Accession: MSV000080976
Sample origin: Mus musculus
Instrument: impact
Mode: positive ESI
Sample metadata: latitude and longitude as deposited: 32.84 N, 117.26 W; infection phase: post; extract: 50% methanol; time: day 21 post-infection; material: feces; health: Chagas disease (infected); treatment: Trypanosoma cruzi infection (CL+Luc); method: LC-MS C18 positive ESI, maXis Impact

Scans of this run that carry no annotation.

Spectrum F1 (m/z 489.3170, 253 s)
# m/z	Relative
86.102	38.0
116.076	22.1
120.086	45.6
168.070	6.1
182.083	4.6
229.159	21.8
230.161	5.3
233.168	100.0
234.171	17.8
261.163	42.8
262.167	9.1
331.209	4.1
345.147	11.7
346.155	5.8
349.143	6.4
374.248	4.6
403.233	11.4
487.348	8.2

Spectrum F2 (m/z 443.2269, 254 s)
# m/z	Relative
117.039	5.2
137.065	5.3
145.033	39.5
149.064	5.0
177.059	100.0
178.063	12.8
250.148	13.2
267.174	17.6

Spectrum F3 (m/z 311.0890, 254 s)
# m/z	Relative
92.055	20.4
108.050	36.8
141.057	4.3
154.066	12.6
155.073	7.5
156.016	41.9
156.082	100.0
157.084	5.5
173.063	8.5
218.028	7.8
230.084	5.4
245.107	9.6
311.085	19.3

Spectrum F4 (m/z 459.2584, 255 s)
# m/z	Relative
86.102	23.9
103.128	6.5
126.026	11.3
137.064	64.6
150.062	5.4
179.074	10.3
185.137	8.1
211.154	4.8
213.131	4.7
264.163	28.6
265.167	9.1
281.190	100.0
282.191	17.3
319.244	5.5
323.098	4.6
337.256	8.9
351.086	4.6
391.236	5.5

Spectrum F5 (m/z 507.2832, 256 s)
# m/z	Relative
85.034	12.2
119.090	8.9
123.085	5.6
126.027	36.5
137.101	9.0
144.107	13.7
162.117	4.8
175.153	12.1
185.137	12.3
203.147	18.4
221.157	36.1
222.162	7.9
346.171	7.0
381.277	13.4
382.262	79.2
383.265	20.2
435.260	10.0
507.276	100.0

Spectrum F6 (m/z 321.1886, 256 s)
# m/z	Relative
83.092	14.6
108.086	79.1
126.096	34.7
134.064	10.7
136.081	76.1
148.080	38.6
149.083	7.9
150.096	100.0
151.097	7.5
166.092	25.3
168.107	69.3
169.111	8.8
176.076	9.1
178.091	37.0
194.085	27.2
196.101	28.3
261.163	8.4
275.178	7.8

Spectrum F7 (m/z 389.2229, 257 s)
# m/z	Relative
317.196	100.0
318.200	15.9
353.252	4.3
389.217	81.1

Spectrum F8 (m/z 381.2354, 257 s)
# m/z	Relative
95.092	5.7
105.075	9.0
119.054	5.8
119.091	10.8
131.077	5.6
135.085	5.1
147.048	100.0
147.122	24.6
148.053	5.6
175.116	34.7
176.120	11.8
193.126	37.7
235.148	12.5
273.165	7.4
299.143	26.5
301.159	49.8
345.206	14.7
363.220	11.2

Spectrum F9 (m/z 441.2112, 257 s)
# m/z	Relative
145.033	34.6
177.059	100.0
178.062	11.2
265.159	8.4

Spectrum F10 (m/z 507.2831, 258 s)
# m/z	Relative
85.034	11.3
119.091	7.0
123.086	6.4
126.026	36.6
137.100	6.7
144.107	11.8
175.153	11.9
185.136	12.6
203.147	16.1
221.158	37.5
222.162	6.2
323.186	5.0
346.171	7.3
381.276	12.9
382.262	78.0
383.264	21.8
435.259	10.6
507.277	100.0

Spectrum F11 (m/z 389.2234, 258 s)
# m/z	Relative
107.090	5.2
120.086	4.3
260.041	5.2
317.197	100.0
318.202	14.9
331.211	11.1
389.218	97.3

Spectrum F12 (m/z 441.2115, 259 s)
# m/z	Relative
117.039	5.3
145.033	33.1
177.059	100.0
178.062	10.3
250.147	5.0
265.158	7.3
267.175	6.8

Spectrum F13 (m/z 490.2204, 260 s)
# m/z	Relative
85.035	15.7
120.086	6.0
123.050	18.6
144.106	6.5
149.064	5.8
159.097	5.4
221.159	11.9
233.168	5.9
249.152	41.3
250.156	6.9
267.161	6.1
345.147	4.5
351.183	16.3
352.187	4.1
410.256	100.0
411.259	27.3
412.261	4.8

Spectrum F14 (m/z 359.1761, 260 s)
# m/z	Relative
81.075	9.2
93.075	4.5
105.077	4.9
107.088	5.9
119.091	16.8
121.106	9.1
123.084	5.5
133.106	10.6
135.123	8.2
137.098	4.7
145.108	4.5
159.120	6.2
167.098	4.5
184.123	6.8
215.130	21.5
230.127	4.5
287.148	100.0
288.154	6.5

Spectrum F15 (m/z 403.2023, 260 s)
# m/z	Relative
273.171	9.6
331.175	100.0
332.179	15.0
345.190	10.5
403.196	92.8

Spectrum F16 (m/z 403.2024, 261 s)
# m/z	Relative
273.172	10.0
331.176	100.0
332.180	14.5
345.192	11.3
403.197	96.4

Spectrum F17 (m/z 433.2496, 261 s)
# m/z	Relative
159.096	4.2
361.223	100.0
362.226	20.6
433.243	95.4

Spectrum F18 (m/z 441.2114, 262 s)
# m/z	Relative
117.039	4.4
145.033	33.5
177.059	100.0
178.063	12.5
265.159	9.8

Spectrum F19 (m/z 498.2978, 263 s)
# m/z	Relative
104.112	4.1
125.005	4.9
126.027	11.9
146.065	16.5
184.077	100.0
185.082	5.8
199.152	4.2
208.068	7.0
227.148	5.9
319.244	5.3
337.256	14.0
338.259	4.9
462.270	17.7
463.273	7.3

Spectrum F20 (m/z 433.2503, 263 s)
# m/z	Relative
361.223	95.7
362.225	19.4
433.244	100.0

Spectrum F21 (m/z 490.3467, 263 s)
# m/z	Relative
85.034	16.3
109.106	4.3
120.087	3.8
121.107	4.3
135.121	3.8
144.107	5.0
145.105	3.9
146.064	14.2
147.121	3.9
177.058	4.4
184.077	4.5
247.210	3.7
265.220	5.9
275.203	9.4
293.215	18.1
345.147	8.7
410.255	5.9
490.340	100.0

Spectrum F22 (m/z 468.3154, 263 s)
# m/z	Relative
84.087	4.4
93.075	4.4
110.076	49.9
121.108	4.1
156.081	100.0
157.085	8.6
159.122	4.3
177.059	7.1
180.107	12.4
422.305	15.9
423.307	6.6
466.285	7.1

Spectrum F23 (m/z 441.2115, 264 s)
# m/z	Relative
117.038	4.3
145.033	35.2
149.064	4.2
177.059	100.0
178.062	12.1
265.158	7.5

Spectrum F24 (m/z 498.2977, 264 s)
# m/z	Relative
125.005	5.5
126.026	17.1
146.064	8.6
159.121	4.8
184.078	100.0
199.152	4.7
208.068	9.5
209.138	5.2
213.169	6.2
227.146	7.3
319.243	7.8
337.257	19.2
338.260	6.3
462.269	27.5
463.272	10.1

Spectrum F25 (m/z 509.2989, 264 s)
# m/z	Relative
85.034	21.4
126.027	38.5
144.107	11.7
162.117	4.1
177.168	8.4
195.178	9.1
241.183	6.0
259.193	27.1
260.198	5.2
297.209	16.1
325.204	7.3
330.176	16.1
343.214	4.5
348.186	8.3
383.293	13.7
384.278	100.0
385.280	25.7

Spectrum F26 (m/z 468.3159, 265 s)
# m/z	Relative
91.059	10.1
110.076	68.0
121.069	8.1
131.074	13.7
147.048	8.8
147.121	11.9
156.082	100.0
157.086	8.6
159.122	9.0
171.122	8.6
177.057	8.6
180.106	21.8
225.168	11.0
253.198	8.5
269.191	13.9
420.291	10.1
422.302	19.1
466.296	21.6

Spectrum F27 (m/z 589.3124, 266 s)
# m/z	Relative
343.168	100.0
344.172	28.7
466.235	5.5
467.241	4.1

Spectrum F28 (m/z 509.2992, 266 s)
# m/z	Relative
85.034	26.5
126.027	44.9
144.106	13.6
162.117	5.1
177.169	10.2
195.178	10.1
223.172	4.2
241.183	8.0
259.194	30.8
260.196	6.6
297.209	18.2
325.203	8.3
330.177	19.1
343.215	4.8
348.187	11.2
383.293	15.5
384.277	100.0
385.280	27.8

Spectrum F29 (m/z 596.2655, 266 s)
# m/z	Relative
337.255	8.5
343.168	47.5
344.175	100.0
345.178	24.9
462.269	18.9
463.273	5.8
468.251	24.8
469.257	21.9
470.262	6.7
593.334	43.0
594.338	19.6

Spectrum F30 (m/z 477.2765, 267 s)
# m/z	Relative
85.034	5.2
351.191	4.2
405.248	100.0
406.251	22.5
407.254	4.1
